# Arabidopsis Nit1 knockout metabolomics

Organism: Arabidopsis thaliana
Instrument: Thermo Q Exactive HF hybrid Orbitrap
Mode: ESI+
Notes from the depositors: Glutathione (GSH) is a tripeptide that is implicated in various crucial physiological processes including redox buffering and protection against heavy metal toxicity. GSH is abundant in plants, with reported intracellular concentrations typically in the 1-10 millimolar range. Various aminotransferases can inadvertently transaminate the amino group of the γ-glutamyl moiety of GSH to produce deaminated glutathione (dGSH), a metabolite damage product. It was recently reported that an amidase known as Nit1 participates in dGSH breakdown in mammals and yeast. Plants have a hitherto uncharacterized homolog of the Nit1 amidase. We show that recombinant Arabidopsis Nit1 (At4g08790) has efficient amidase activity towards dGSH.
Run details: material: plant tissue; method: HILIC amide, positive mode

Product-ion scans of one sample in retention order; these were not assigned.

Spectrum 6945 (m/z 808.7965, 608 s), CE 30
526.303,131; 710.403,182; 710.905,152; 730.386,163; 738.913,999; 739.415,893; 739.916,396; 740.415,132; 775.432,124; 787.360,275
788.459,395; 788.948,404; 789.458,145; 808.796,795

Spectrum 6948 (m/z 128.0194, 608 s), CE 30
50.221,140; 55.703,143; 71.357,136; 82.065,999; 87.756,160; 94.388,145; 105.924,154; 108.232,178

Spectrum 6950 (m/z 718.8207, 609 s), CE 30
525.967,856; 526.303,680; 529.275,444; 632.356,430; 659.337,731; 710.395,999; 710.903,657; 716.313,607

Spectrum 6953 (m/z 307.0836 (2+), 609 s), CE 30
76.039,241; 84.045,944; 130.050,999; 131.044,63; 177.033,254; 179.049,148; 209.005,63; 231.044,333; 235.021,154; 243.043,108
257.077,88; 275.567,90; 298.570,77; 355.074,260

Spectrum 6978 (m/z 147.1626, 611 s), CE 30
58.065,49; 59.069,30; 72.081,994; 73.084,999; 75.092,34; 77.900,25; 112.113,25; 113.116,391; 130.050,35; 130.142,247

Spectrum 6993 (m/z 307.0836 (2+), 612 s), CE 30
76.039,233; 84.045,906; 130.050,999; 177.033,282; 179.049,159; 211.021,63; 231.044,331; 235.021,166; 243.043,105; 257.076,104
275.568,99; 298.571,96; 307.083,71; 355.074,257

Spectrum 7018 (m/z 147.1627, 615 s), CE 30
58.065,49; 72.081,933; 73.084,999; 76.095,52; 76.967,26; 84.044,26; 113.116,390; 130.050,27; 130.142,227

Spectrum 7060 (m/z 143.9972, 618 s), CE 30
68.878,505; 69.495,522; 84.960,796; 98.060,999; 112.257,486; 133.661,500

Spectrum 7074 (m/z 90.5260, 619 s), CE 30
54.955,73; 56.965,140; 72.081,999

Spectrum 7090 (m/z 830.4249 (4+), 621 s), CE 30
713.866,57; 772.911,56; 773.160,67; 773.413,62; 801.915,58; 802.413,56; 826.175,58; 826.426,95; 826.671,123; 826.928,70
830.423,999; 947.487,63; 1011.534,50; 1298.638,51

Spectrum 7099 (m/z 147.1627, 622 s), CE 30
58.066,37; 59.069,31; 72.081,887; 73.084,999; 75.092,43; 112.113,38; 113.116,468; 130.143,229

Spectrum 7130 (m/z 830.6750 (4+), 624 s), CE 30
231.062,17; 649.820,19; 713.867,20; 773.155,21; 773.403,28; 801.909,26; 802.167,20; 826.420,44; 826.668,41; 830.672,999
1142.530,19; 1170.528,17; 1298.616,19; 1530.757,17
